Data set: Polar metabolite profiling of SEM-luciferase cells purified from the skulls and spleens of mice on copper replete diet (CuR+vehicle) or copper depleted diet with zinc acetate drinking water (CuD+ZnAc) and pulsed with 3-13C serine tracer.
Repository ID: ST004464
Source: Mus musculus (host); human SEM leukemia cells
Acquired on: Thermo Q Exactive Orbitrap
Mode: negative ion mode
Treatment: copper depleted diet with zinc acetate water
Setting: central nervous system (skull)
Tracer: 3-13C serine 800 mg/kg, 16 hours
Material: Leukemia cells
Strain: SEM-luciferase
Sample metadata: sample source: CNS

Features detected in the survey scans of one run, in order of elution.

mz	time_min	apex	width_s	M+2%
136.052	2.27	8.1e5	8	-
413.069	2.27	7.9e5	6	-
440.080	2.27	7.8e5	7	-
125.988	2.27	7.5e5	9	-
179.057	2.27	7.4e5	34	-
150.067	2.27	6.7e5	7	-
120.057	2.27	6.6e5	14	-
214.074	2.27	6.5e5	6	-
160.063	2.27	6.4e5	7	-
185.082	2.27	5.8e5	23	-
187.098	2.27	5.8e5	36	-
193.992	2.27	5.8e5	25	-
704.000	2.27	5.6e5	11	-
162.068	2.27	5.5e5	7	-
188.940	2.27	4.9e5	39	-
127.985	2.27	4.4e5	9	-
203.094	2.27	3.8e5	11	-
124.052	2.27	3.7e5	13	-
228.932	2.27	3.6e5	21	-
179.072	2.27	3.4e5	11	-
82.041	2.27	3.1e5	8	-
178.978	2.27	2.7e5	17	-
312.997	2.29	6.9e5	11	-
137.061	2.29	2.7e5	10	-
423.967	2.31	5.0e5	13	-
623.983	2.31	4.3e5	10	-
422.974	2.31	3.9e5	10	-
723.520	2.31	2.5e5	17	-
112.986	2.33	3.9e6	9	-
143.072	2.33	5.3e5	34	-
172.098	2.33	3.9e5	20	-
485.992	2.33	2.9e5	10	-
874.621	2.33	2.8e5	9	-
123.011	2.33	2.4e5	8	-
152.986	2.33	2.2e5	13	-
241.120	2.35	1.1e6	16	-
197.082	2.35	3.9e5	29	-
114.936	2.35	3.3e5	5	-
137.025	2.37	8.2e5	18	-
192.067	2.37	5.5e5	13	-
171.998	2.37	4.3e5	9	-
233.155	2.39	3.5e5	11	-
222.015	2.39	3.4e5	20	-
165.056	2.39	3.0e5	16	-
892.575	2.39	2.9e5	7	-
170.991	2.39	2.8e5	9	-
170.119	2.39	2.5e5	7	-
381.982	2.41	4.0e6	13	8
178.984	2.41	1.6e6	17	-
178.985	2.41	1.5e6	29	-
101.061	2.41	1.1e6	20	-
166.015	2.41	4.9e5	34	-
364.062	2.41	4.5e5	15	-
149.993	2.41	3.9e5	17	-
465.110	2.41	3.4e5	11	-
744.556	2.41	3.2e5	8	-
185.155	2.41	3.1e5	18	-
277.145	2.41	3.0e5	10	-
867.565	2.41	2.5e5	9	-
106.041	2.43	4.0e6	8	-
209.003	2.43	2.2e6	17	-
138.002	2.43	1.8e6	8	-
172.958	2.43	1.4e6	5	-
182.987	2.43	1.3e6	10	-
383.058	2.43	1.3e6	10	-
171.068	2.43	1.2e6	5	-
220.065	2.43	1.1e6	14	-
131.072	2.43	7.8e5	15	-
159.103	2.43	7.2e5	23	-
224.987	2.43	6.6e5	24	-
290.991	2.43	6.4e5	16	-
178.982	2.43	6.1e5	18	-
211.098	2.43	5.5e5	17	-
71.890	2.43	4.6e5	25	-
91.030	2.43	4.3e5	37	-
179.976	2.43	4.1e5	28	-
221.003	2.43	3.3e5	15	-
349.978	2.43	3.3e5	16	-
269.249	2.43	3.3e5	21	-
71.889	2.43	2.8e5	17	-
93.035	2.43	2.7e5	9	-
765.571	2.43	2.6e5	11	-
151.040	2.45	7.4e5	17	-
423.027	2.45	5.5e5	14	-
210.023	2.45	4.7e5	17	-
147.057	2.45	3.8e5	14	-
316.012	2.45	3.5e5	15	-
289.030	2.45	3.4e5	22	-
279.234	2.45	3.2e5	15	-
407.003	2.47	9.5e5	20	-
149.000	2.47	4.5e5	28	-
138.990	2.47	3.4e5	10	-
213.187	2.47	3.0e5	15	-
126.012	2.49	2.7e6	14	-
261.937	2.49	2.3e6	13	-
128.009	2.49	1.1e6	11	-
188.093	2.49	1.0e6	17	-
221.022	2.49	7.4e5	22	-
191.058	2.49	4.9e5	16	-
173.018	2.49	4.8e5	28	-
548.967	2.49	4.8e5	20	-
148.987	2.49	3.2e5	7	-
262.975	2.49	2.9e5	11	-
299.150	2.49	2.4e5	6	-
128.036	2.50	2.5e6	53	-
178.999	2.50	1.0e6	31	-
310.004	2.50	6.6e5	11	-
194.987	2.50	3.4e5	21	-
194.005	2.50	3.2e5	25	-
285.208	2.50	2.6e5	18	-
115.040	2.52	1.6e6	14	-
113.024	2.52	4.0e5	13	-
306.966	2.52	3.9e5	21	-
180.999	2.52	3.8e5	8	-
161.009	2.52	3.8e5	21	-
228.205	2.52	3.5e5	8	-
195.004	2.54	3.0e6	47	-
178.051	2.54	5.6e5	16	-
179.005	2.54	3.8e5	10	-
174.998	2.54	3.8e5	25	-
556.328	2.54	3.7e5	5	-
218.985	2.54	3.6e5	7	-
229.145	2.54	3.0e5	16	-
375.183	2.54	2.9e5	6	-
213.078	2.54	2.5e5	7	-
179.001	2.56	1.6e6	39	-
179.989	2.56	1.3e6	44	-
223.980	2.56	6.4e5	33	-
249.150	2.56	4.0e5	20	-
236.106	2.56	3.6e5	15	-
227.185	2.56	3.4e5	10	-
138.990	2.56	2.7e5	8	-
297.172	2.56	2.4e5	8	-
270.208	2.56	2.2e5	10	-
91.022	2.58	1.8e6	9	-
468.954	2.58	7.9e5	26	-
179.003	2.58	6.6e5	34	-
151.998	2.58	6.3e5	43	-
151.994	2.58	4.3e5	28	-
163.985	2.58	3.9e5	24	-
219.969	2.58	3.1e5	9	-
169.985	2.58	2.7e5	10	-
179.992	2.60	1.5e6	46	-
384.964	2.60	8.4e5	13	-
149.028	2.60	8.0e5	11	-
425.005	2.60	3.9e5	7	-
183.984	2.60	3.4e5	24	-
142.963	2.62	3.9e6	7	-
135.986	2.62	2.6e6	28	-
413.943	2.62	1.3e6	31	-
148.024	2.62	8.5e5	39	-
399.943	2.62	8.2e5	18	-
415.009	2.62	7.1e5	21	-
149.993	2.62	5.9e5	15	-
222.971	2.62	5.2e5	28	-
148.988	2.62	5.1e5	15	-
98.025	2.62	4.7e5	15	-
421.228	2.62	3.2e5	14	-
186.114	2.64	1.1e6	20	-
743.546	2.64	4.6e5	65	-
288.110	2.64	4.0e5	14	-
293.140	2.64	3.1e5	8	-
828.580	2.64	2.7e5	10	-
83.014	2.66	2.6e6	10	-
121.983	2.66	9.3e5	40	-
533.992	2.66	7.2e5	8	-
101.036	2.66	3.1e5	29	-
142.051	2.66	3.0e5	13	-
166.958	2.66	2.9e5	25	-
123.999	2.68	1.5e6	17	-
368.966	2.68	1.0e6	15	-
200.003	2.68	8.8e5	17	-
85.004	2.68	8.2e5	134	-
301.996	2.68	3.2e5	6	-
84.009	2.68	2.6e5	8	-
179.008	2.68	2.3e5	7	-
442.933	2.70	2.0e6	17	-
133.017	2.70	6.3e5	26	-
150.998	2.70	5.2e5	29	-
346.052	2.70	4.2e5	20	-
202.109	2.72	1.2e6	17	-
822.582	2.72	7.4e5	65	-
327.191	2.72	3.2e5	26	-
150.990	2.73	3.3e6	46	-
392.987	2.73	1.2e6	17	-
176.039	2.73	1.0e6	14	-
177.997	2.73	9.3e5	13	-
170.010	2.73	7.7e5	13	-
244.946	2.73	7.0e5	18	-
117.056	2.75	1.5e6	14	-
183.067	2.75	1.1e6	11	-
165.997	2.75	9.9e5	37	-
133.995	2.75	4.9e5	33	-
151.006	2.77	1.1e6	43	-
262.919	2.77	5.2e5	10	-
139.989	2.79	2.9e6	7	-
414.920	2.79	1.5e6	20	-
137.036	2.79	7.4e5	33	-
184.952	2.81	8.6e5	9	-
462.901	2.81	7.1e5	13	-
